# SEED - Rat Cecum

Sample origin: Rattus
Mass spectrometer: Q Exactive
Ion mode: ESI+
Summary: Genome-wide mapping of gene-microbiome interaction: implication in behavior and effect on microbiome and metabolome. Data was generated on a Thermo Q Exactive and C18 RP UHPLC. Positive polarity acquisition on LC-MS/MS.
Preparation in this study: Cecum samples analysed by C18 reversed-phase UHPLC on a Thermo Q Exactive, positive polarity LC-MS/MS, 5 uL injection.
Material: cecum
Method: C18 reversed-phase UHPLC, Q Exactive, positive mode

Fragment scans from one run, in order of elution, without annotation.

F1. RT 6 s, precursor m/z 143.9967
m_z=84.9598, RelativeIntensity=100 | m_z=97.0075, RelativeIntensity=8 | m_z=102.9703, RelativeIntensity=18 | m_z=120.0236, RelativeIntensity=27 | m_z=120.9808, RelativeIntensity=5 | m_z=121.9662, RelativeIntensity=5 | m_z=122.0193, RelativeIntensity=24

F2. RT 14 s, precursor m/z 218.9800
m_z=84.0808, RelativeIntensity=1 | m_z=84.9598, RelativeIntensity=5 | m_z=102.9700, RelativeIntensity=1 | m_z=134.9987, RelativeIntensity=3 | m_z=153.0093, RelativeIntensity=1 | m_z=162.9938, RelativeIntensity=3 | m_z=172.9780, RelativeIntensity=3 | m_z=182.9617, RelativeIntensity=1 | m_z=190.9886, RelativeIntensity=19 | m_z=191.9896, RelativeIntensity=3 | m_z=200.9729, RelativeIntensity=17 | m_z=201.9738, RelativeIntensity=3 | m_z=218.9837, RelativeIntensity=100

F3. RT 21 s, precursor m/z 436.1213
m_z=84.0810, RelativeIntensity=11 | m_z=130.0058, RelativeIntensity=5 | m_z=164.0827, RelativeIntensity=5 | m_z=304.6942, RelativeIntensity=5 | m_z=316.2639, RelativeIntensity=5 | m_z=350.1451, RelativeIntensity=6 | m_z=436.1212, RelativeIntensity=100

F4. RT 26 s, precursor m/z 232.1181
m_z=70.0655, RelativeIntensity=27 | m_z=72.0812, RelativeIntensity=44 | m_z=84.0808, RelativeIntensity=38 | m_z=86.0966, RelativeIntensity=31 | m_z=88.0757, RelativeIntensity=10 | m_z=90.0550, RelativeIntensity=20 | m_z=100.0756, RelativeIntensity=22 | m_z=101.0596, RelativeIntensity=32 | m_z=112.0758, RelativeIntensity=10 | m_z=114.0661, RelativeIntensity=35 | m_z=131.0577, RelativeIntensity=21 | m_z=150.0917, RelativeIntensity=11 | m_z=168.1021, RelativeIntensity=32 | m_z=186.1125, RelativeIntensity=100 | m_z=196.0967, RelativeIntensity=24 | m_z=214.1078, RelativeIntensity=49 | m_z=214.1434, RelativeIntensity=11 | m_z=232.1160, RelativeIntensity=87

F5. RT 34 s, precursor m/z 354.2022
m_z=80.9811, RelativeIntensity=5 | m_z=84.0812, RelativeIntensity=12 | m_z=86.0969, RelativeIntensity=7 | m_z=110.0716, RelativeIntensity=7 | m_z=185.7872, RelativeIntensity=6 | m_z=242.0763, RelativeIntensity=9 | m_z=291.1684, RelativeIntensity=19 | m_z=309.1836, RelativeIntensity=5 | m_z=354.2048, RelativeIntensity=100

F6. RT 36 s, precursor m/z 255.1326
m_z=52.0104, RelativeIntensity=5 | m_z=55.0547, RelativeIntensity=7 | m_z=84.0811, RelativeIntensity=15 | m_z=86.0969, RelativeIntensity=7 | m_z=110.0713, RelativeIntensity=11 | m_z=142.0472, RelativeIntensity=7 | m_z=155.0825, RelativeIntensity=7 | m_z=156.0765, RelativeIntensity=7 | m_z=210.1120, RelativeIntensity=10 | m_z=245.8420, RelativeIntensity=7 | m_z=255.1324, RelativeIntensity=100

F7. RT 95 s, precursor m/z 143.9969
m_z=84.9598, RelativeIntensity=100 | m_z=97.0075, RelativeIntensity=9 | m_z=102.9703, RelativeIntensity=21 | m_z=116.0496, RelativeIntensity=5 | m_z=120.0237, RelativeIntensity=26 | m_z=120.9807, RelativeIntensity=7 | m_z=122.0192, RelativeIntensity=27

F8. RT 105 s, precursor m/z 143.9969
m_z=84.9598, RelativeIntensity=100 | m_z=97.0078, RelativeIntensity=10 | m_z=102.9703, RelativeIntensity=18 | m_z=120.0236, RelativeIntensity=26 | m_z=120.9809, RelativeIntensity=8 | m_z=122.0193, RelativeIntensity=28

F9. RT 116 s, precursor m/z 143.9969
m_z=84.9598, RelativeIntensity=100 | m_z=97.0076, RelativeIntensity=10 | m_z=102.9702, RelativeIntensity=19 | m_z=120.0236, RelativeIntensity=30 | m_z=120.9807, RelativeIntensity=5 | m_z=122.0192, RelativeIntensity=32

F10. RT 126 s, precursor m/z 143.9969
m_z=84.9598, RelativeIntensity=100 | m_z=97.0074, RelativeIntensity=10 | m_z=102.9703, RelativeIntensity=17 | m_z=120.0236, RelativeIntensity=36 | m_z=120.9808, RelativeIntensity=4 | m_z=121.9657, RelativeIntensity=5 | m_z=122.0192, RelativeIntensity=35

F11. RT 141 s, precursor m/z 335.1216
m_z=54.8921, RelativeIntensity=6 | m_z=61.9863, RelativeIntensity=6 | m_z=84.0806, RelativeIntensity=12 | m_z=86.0964, RelativeIntensity=9 | m_z=121.8926, RelativeIntensity=7 | m_z=275.1005, RelativeIntensity=11 | m_z=335.1212, RelativeIntensity=100

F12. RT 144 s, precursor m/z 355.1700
m_z=50.9542, RelativeIntensity=5 | m_z=52.9988, RelativeIntensity=5 | m_z=64.9411, RelativeIntensity=6 | m_z=84.0809, RelativeIntensity=8 | m_z=179.1635, RelativeIntensity=6 | m_z=189.9836, RelativeIntensity=7 | m_z=255.1132, RelativeIntensity=11 | m_z=293.2771, RelativeIntensity=7 | m_z=355.1663, RelativeIntensity=100

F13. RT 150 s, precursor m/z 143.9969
m_z=84.9598, RelativeIntensity=100 | m_z=97.0076, RelativeIntensity=11 | m_z=102.9702, RelativeIntensity=16 | m_z=120.0235, RelativeIntensity=42 | m_z=120.9808, RelativeIntensity=7 | m_z=121.9662, RelativeIntensity=7 | m_z=122.0191, RelativeIntensity=43

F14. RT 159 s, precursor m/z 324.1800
m_z=57.0664, RelativeIntensity=5 | m_z=69.8837, RelativeIntensity=5 | m_z=85.9887, RelativeIntensity=5 | m_z=181.0972, RelativeIntensity=40 | m_z=218.8798, RelativeIntensity=7 | m_z=229.0970, RelativeIntensity=7 | m_z=283.2874, RelativeIntensity=6 | m_z=306.1705, RelativeIntensity=7 | m_z=324.1789, RelativeIntensity=100

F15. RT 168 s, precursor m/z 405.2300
m_z=70.0654, RelativeIntensity=8 | m_z=86.0966, RelativeIntensity=11 | m_z=112.0610, RelativeIntensity=9 | m_z=309.2340, RelativeIntensity=7 | m_z=405.2252, RelativeIntensity=100

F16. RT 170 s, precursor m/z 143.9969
m_z=84.9597, RelativeIntensity=100 | m_z=97.0076, RelativeIntensity=17 | m_z=102.9702, RelativeIntensity=19 | m_z=120.0235, RelativeIntensity=57 | m_z=121.9662, RelativeIntensity=15 | m_z=122.0191, RelativeIntensity=58

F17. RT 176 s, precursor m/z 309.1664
m_z=53.9976, RelativeIntensity=4 | m_z=100.8964, RelativeIntensity=5 | m_z=163.1752, RelativeIntensity=6 | m_z=195.1125, RelativeIntensity=5 | m_z=216.0807, RelativeIntensity=6 | m_z=260.2221, RelativeIntensity=6 | m_z=265.9081, RelativeIntensity=6 | m_z=309.1699, RelativeIntensity=100

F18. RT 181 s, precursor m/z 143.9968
m_z=84.9597, RelativeIntensity=100 | m_z=97.0074, RelativeIntensity=12 | m_z=102.9701, RelativeIntensity=20 | m_z=103.0542, RelativeIntensity=9 | m_z=120.0235, RelativeIntensity=45 | m_z=120.9806, RelativeIntensity=7 | m_z=121.9662, RelativeIntensity=17 | m_z=122.0191, RelativeIntensity=59

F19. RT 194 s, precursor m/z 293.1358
m_z=143.0536, RelativeIntensity=4 | m_z=162.0913, RelativeIntensity=5 | m_z=168.1027, RelativeIntensity=5 | m_z=230.1544, RelativeIntensity=16 | m_z=247.0765, RelativeIntensity=10 | m_z=253.9513, RelativeIntensity=4 | m_z=258.7123, RelativeIntensity=4 | m_z=265.0866, RelativeIntensity=6 | m_z=268.1859, RelativeIntensity=4 | m_z=279.8517, RelativeIntensity=5 | m_z=293.1357, RelativeIntensity=100

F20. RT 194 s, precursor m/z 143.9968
m_z=84.9598, RelativeIntensity=100 | m_z=97.0076, RelativeIntensity=13 | m_z=102.9702, RelativeIntensity=19 | m_z=120.0236, RelativeIntensity=54 | m_z=120.9811, RelativeIntensity=4 | m_z=121.9661, RelativeIntensity=18 | m_z=122.0192, RelativeIntensity=63

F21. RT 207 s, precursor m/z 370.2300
m_z=77.0446, RelativeIntensity=8 | m_z=84.0808, RelativeIntensity=9 | m_z=344.7748, RelativeIntensity=8 | m_z=370.2265, RelativeIntensity=100

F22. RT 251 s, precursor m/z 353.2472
m_z=81.0703, RelativeIntensity=12 | m_z=95.0859, RelativeIntensity=14 | m_z=105.0699, RelativeIntensity=6 | m_z=131.0857, RelativeIntensity=6 | m_z=143.0861, RelativeIntensity=10 | m_z=145.1018, RelativeIntensity=11 | m_z=147.1172, RelativeIntensity=6 | m_z=157.1017, RelativeIntensity=16 | m_z=159.1166, RelativeIntensity=18 | m_z=169.1011, RelativeIntensity=5 | m_z=183.1174, RelativeIntensity=11 | m_z=197.1339, RelativeIntensity=9 | m_z=209.1330, RelativeIntensity=6 | m_z=211.1489, RelativeIntensity=15 | m_z=225.1649, RelativeIntensity=11 | m_z=239.1809, RelativeIntensity=6 | m_z=335.2357, RelativeIntensity=20 | m_z=353.2496, RelativeIntensity=100

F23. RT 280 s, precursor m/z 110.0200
m_z=67.0546, RelativeIntensity=16 | m_z=77.9990, RelativeIntensity=10 | m_z=81.0701, RelativeIntensity=5 | m_z=86.0063, RelativeIntensity=6 | m_z=87.0041, RelativeIntensity=100 | m_z=96.0093, RelativeIntensity=13

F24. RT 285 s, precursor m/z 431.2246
m_z=71.9956, RelativeIntensity=2 | m_z=76.0398, RelativeIntensity=4 | m_z=234.1423, RelativeIntensity=3 | m_z=255.8658, RelativeIntensity=3 | m_z=413.3055, RelativeIntensity=4 | m_z=431.2247, RelativeIntensity=100

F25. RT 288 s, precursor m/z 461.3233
m_z=75.0266, RelativeIntensity=52 | m_z=92.0528, RelativeIntensity=23 | m_z=121.1012, RelativeIntensity=4 | m_z=209.1308, RelativeIntensity=4 | m_z=226.1064, RelativeIntensity=4 | m_z=317.2260, RelativeIntensity=6 | m_z=335.2369, RelativeIntensity=15 | m_z=426.2844, RelativeIntensity=4 | m_z=444.2894, RelativeIntensity=8 | m_z=461.3251, RelativeIntensity=100

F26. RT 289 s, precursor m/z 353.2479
m_z=81.0702, RelativeIntensity=9 | m_z=95.0855, RelativeIntensity=4 | m_z=105.0697, RelativeIntensity=9 | m_z=119.0856, RelativeIntensity=5 | m_z=133.1013, RelativeIntensity=4 | m_z=145.1013, RelativeIntensity=12 | m_z=147.1165, RelativeIntensity=5 | m_z=157.1012, RelativeIntensity=18 | m_z=159.1170, RelativeIntensity=18 | m_z=171.1168, RelativeIntensity=11 | m_z=183.1171, RelativeIntensity=5 | m_z=185.1325, RelativeIntensity=5 | m_z=197.1329, RelativeIntensity=8 | m_z=199.1483, RelativeIntensity=4 | m_z=211.1479, RelativeIntensity=11 | m_z=317.2249, RelativeIntensity=9 | m_z=335.2373, RelativeIntensity=24 | m_z=353.2496, RelativeIntensity=100

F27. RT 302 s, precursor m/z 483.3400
m_z=217.9005, RelativeIntensity=7 | m_z=271.2110, RelativeIntensity=7 | m_z=395.2990, RelativeIntensity=11 | m_z=413.3049, RelativeIntensity=84 | m_z=431.3136, RelativeIntensity=33 | m_z=483.3449, RelativeIntensity=100

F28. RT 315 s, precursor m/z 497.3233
m_z=106.9123, RelativeIntensity=4 | m_z=107.9489, RelativeIntensity=3 | m_z=133.1023, RelativeIntensity=3 | m_z=152.9967, RelativeIntensity=3 | m_z=160.1235, RelativeIntensity=3 | m_z=497.3233, RelativeIntensity=100

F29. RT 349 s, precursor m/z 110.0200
m_z=67.0546, RelativeIntensity=12 | m_z=77.9989, RelativeIntensity=11 | m_z=81.0701, RelativeIntensity=4 | m_z=87.0041, RelativeIntensity=100 | m_z=96.0092, RelativeIntensity=11

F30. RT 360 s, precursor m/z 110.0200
m_z=67.0546, RelativeIntensity=8 | m_z=77.9989, RelativeIntensity=12 | m_z=87.0041, RelativeIntensity=100 | m_z=96.0092, RelativeIntensity=13
